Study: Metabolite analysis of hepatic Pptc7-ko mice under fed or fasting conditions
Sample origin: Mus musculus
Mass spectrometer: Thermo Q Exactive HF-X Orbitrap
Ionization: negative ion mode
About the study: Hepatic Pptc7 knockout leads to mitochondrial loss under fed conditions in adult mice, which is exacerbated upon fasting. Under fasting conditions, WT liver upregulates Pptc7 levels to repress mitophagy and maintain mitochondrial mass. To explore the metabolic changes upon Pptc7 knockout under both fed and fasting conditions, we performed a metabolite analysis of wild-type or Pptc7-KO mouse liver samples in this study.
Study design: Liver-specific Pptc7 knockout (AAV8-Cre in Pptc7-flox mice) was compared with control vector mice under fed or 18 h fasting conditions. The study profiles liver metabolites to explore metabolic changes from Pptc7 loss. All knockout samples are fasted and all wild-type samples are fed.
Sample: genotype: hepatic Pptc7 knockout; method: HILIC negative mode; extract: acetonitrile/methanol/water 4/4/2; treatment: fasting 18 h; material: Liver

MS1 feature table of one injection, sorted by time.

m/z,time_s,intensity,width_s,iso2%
132.9533,1327,6.0e5,12,-
234.9755,1327,6.0e5,30,-
98.0237,1327,5.5e5,54,-
134.0463,1327,1.8e6,74,-
196.9017,1327,1.5e6,30,-
413.8243,1327,1.3e6,12,-
232.8612,1327,1.1e6,5,-
140.9852,1327,8.3e5,14,-
258.9208,1327,5.6e5,18,-
84.9501,1328,2.8e6,7,-
155.9460,1328,1.1e6,47,-
293.2217,1328,5.6e5,19,-
233.1586,1329,1.1e6,11,-
136.9350,1329,7.7e5,18,-
155.1280,1329,6.4e5,20,-
75.0077,1329,6.3e5,59,-
311.2632,1329,6.3e5,18,-
96.9764,1329,5.9e5,7,-
392.8507,1329,4.4e6,40,18
412.8245,1329,4.3e6,18,-
124.0006,1329,2.2e6,31,-
495.8277,1329,2.1e6,40,-
373.8640,1329,1.9e6,20,-
353.8572,1329,1.7e6,19,-
496.8249,1329,1.5e6,40,-
236.9179,1329,1.1e6,23,-
454.8142,1329,1.1e6,27,24
449.8457,1329,8.6e5,13,-
156.9433,1329,8.0e5,48,-
435.8060,1329,7.7e5,18,-
650.7284,1329,5.5e5,13,-
512.7837,1330,1.4e6,20,37
628.7464,1330,6.5e5,13,-
274.8798,1330,5.1e6,23,-
136.9902,1330,2.3e6,21,-
135.9700,1330,2.3e6,25,-
490.8022,1330,2.0e6,16,-
550.7693,1330,1.7e6,12,48
314.8946,1330,1.4e6,16,-
166.0171,1330,1.1e6,49,-
414.8214,1330,1.1e6,14,-
485.2825,1330,9.5e5,44,-
276.8765,1330,8.8e5,15,-
278.9302,1330,8.4e5,20,-
486.8020,1330,7.7e5,21,-
88.0393,1330,7.7e5,112,-
374.8620,1330,7.1e5,13,-
154.9648,1330,6.1e5,16,-
337.8976,1330,5.9e5,16,-
294.9420,1331,5.1e6,21,-
512.8383,1331,5.0e6,40,-
470.8278,1331,4.6e6,21,23
116.9275,1331,4.5e6,8,-
452.8173,1331,4.4e6,21,-
432.8320,1331,2.7e6,14,-
434.8064,1331,2.3e6,21,-
510.8099,1331,1.2e6,12,-
275.8793,1331,1.2e6,22,-
530.7942,1331,6.7e5,10,-
117.9277,1331,6.0e5,45,-
436.8036,1331,5.9e5,21,-
632.7721,1331,1.3e6,18,-
232.9877,1331,1.1e6,27,-
296.8842,1331,1.1e6,21,-
335.9022,1331,6.7e5,13,-
236.9254,1331,6.3e5,22,-
256.2360,1332,5.0e6,61,-
84.9501,1332,3.4e6,6,-
336.8982,1332,2.3e6,18,-
310.5472,1332,1.6e6,22,-
292.5670,1332,1.4e6,22,-
137.9855,1332,1.3e6,45,-
87.0077,1332,9.5e5,45,-
295.9417,1332,6.3e5,19,-
129.0547,1332,6.1e5,56,-
155.0354,1332,5.6e5,18,-
116.9275,1332,4.6e6,2,-
103.0390,1332,8.9e5,58,-
457.2294,1332,7.0e5,28,-
379.2520,1333,1.7e6,43,-
374.8398,1333,1.0e6,48,-
142.0500,1333,8.1e5,78,-
269.2485,1333,5.8e5,42,-
106.9798,1333,5.5e5,54,-
275.9302,1334,4.6e6,27,-
124.0064,1334,4.3e6,29,-
128.0343,1334,2.1e6,57,-
101.0598,1334,1.5e6,21,-
93.0084,1334,1.4e6,29,-
91.0291,1334,9.8e5,5,-
514.8354,1335,1.3e6,27,-
76.9689,1335,1.2e6,9,-
437.8575,1335,6.6e5,24,-
85.0033,1335,1.3e6,17,-
227.2013,1335,1.0e6,49,-
157.1225,1335,8.4e5,54,-
162.9815,1336,2.3e6,67,-
84.9501,1336,3.0e6,3,-
232.8613,1337,9.5e5,12,-
232.6942,1337,2.8e6,22,-
154.8758,1337,1.4e6,21,-
311.2521,1337,8.5e5,21,-
293.2117,1337,7.8e5,20,-
124.0006,1338,2.4e6,6,-
351.2206,1340,2.3e6,39,-
281.2483,1340,2.1e6,53,-
294.8950,1340,1.4e6,5,-
253.2172,1340,6.5e5,49,-
241.2170,1340,5.5e5,44,-
199.1698,1340,1.9e6,57,-
91.0291,1340,1.2e6,4,-
269.2121,1341,5.7e5,48,-
84.9501,1341,3.5e6,4,-
232.9914,1341,8.1e5,8,-
171.1018,1341,6.2e5,423,-
101.0598,1342,1.4e6,28,-
85.0033,1342,1.5e6,6,-
248.9730,1343,2.2e6,54,-
429.1978,1343,9.1e5,36,-
76.9689,1343,7.2e5,5,-
143.1068,1343,5.6e5,47,-
91.0291,1344,9.9e5,5,-
208.0723,1345,5.6e5,51,-
73.0284,1346,3.3e6,31,-
85.0033,1347,1.6e6,14,-
93.0084,1347,1.5e6,7,-
91.0291,1347,1.2e6,5,-
124.0006,1348,3.1e6,9,-
134.0462,1348,1.7e6,40,-
233.1518,1349,1.8e6,14,-
155.1242,1349,1.1e6,14,-
141.1232,1349,6.3e5,10,-
147.0791,1349,6.2e5,10,-
136.9903,1350,1.7e6,12,-
140.9073,1350,7.8e5,12,-
76.9689,1350,7.3e5,32,-
146.8494,1350,7.2e5,14,-
171.1383,1350,5.7e5,49,-
375.8938,1350,1.6e6,58,-
376.8904,1350,1.0e6,57,-
450.8342,1350,7.6e5,54,-
135.9700,1351,2.6e6,22,-
84.9501,1352,3.8e6,37,-
126.9041,1352,9.0e5,68,-
91.0291,1353,1.0e6,4,-
333.8835,1354,6.3e5,56,-
374.9482,1354,5.8e5,45,-
124.0006,1355,3.3e6,7,-
93.0084,1355,1.5e6,13,-
314.8732,1356,2.6e6,57,-
279.2326,1356,7.6e5,67,-
135.9700,1357,2.6e6,5,-
315.8726,1358,5.5e5,51,-
332.8837,1360,2.5e6,58,-
135.9700,1361,2.6e6,3,-
232.8583,1361,5.5e5,8,-
91.0291,1361,1.1e6,6,-
365.2669,1361,9.3e5,44,-
232.9885,1361,5.7e5,14,-
85.0033,1362,1.5e6,5,-
124.0006,1362,3.4e6,7,-
135.9700,1362,2.6e6,11,-
233.1538,1362,1.0e6,5,-
83.0240,1362,6.9e5,54,-
337.2359,1363,1.4e6,44,-
116.9275,1363,4.9e6,42,-
136.9903,1363,1.8e6,10,-
119.9750,1366,6.3e5,40,-
233.1530,1366,8.0e5,3,-
155.1249,1366,5.8e5,3,-
114.9352,1368,2.8e6,49,-
124.0006,1370,3.5e6,16,-
116.0244,1370,1.6e6,37,-
85.0033,1370,1.4e6,5,-
91.0291,1370,1.1e6,8,-
316.9237,1370,1.1e6,53,-
330.9016,1370,7.2e5,39,-
162.9390,1371,1.4e6,53,-
85.0033,1372,1.5e6,3,-
392.9051,1375,2.8e6,59,-
336.9635,1375,6.0e5,13,-
317.9019,1375,5.5e5,32,-
387.0259,1375,5.4e5,13,-
254.9608,1376,3.4e6,33,-
474.8536,1376,2.3e6,33,16
414.8869,1376,2.2e6,26,14
305.0229,1376,2.1e6,15,-
336.9095,1376,1.9e6,14,-
396.9305,1376,1.3e6,16,15
516.8099,1376,1.2e6,35,-
456.8429,1376,1.1e6,16,-
594.7869,1376,1.1e6,48,33
534.8204,1376,9.1e5,34,-
396.8763,1376,8.1e5,23,-
654.8079,1376,7.3e5,14,-
276.9425,1376,6.5e5,12,-
217.0025,1376,5.6e5,17,-
85.0033,1377,1.6e6,5,-
93.0084,1377,1.5e6,18,-
254.9063,1377,1.5e6,48,-
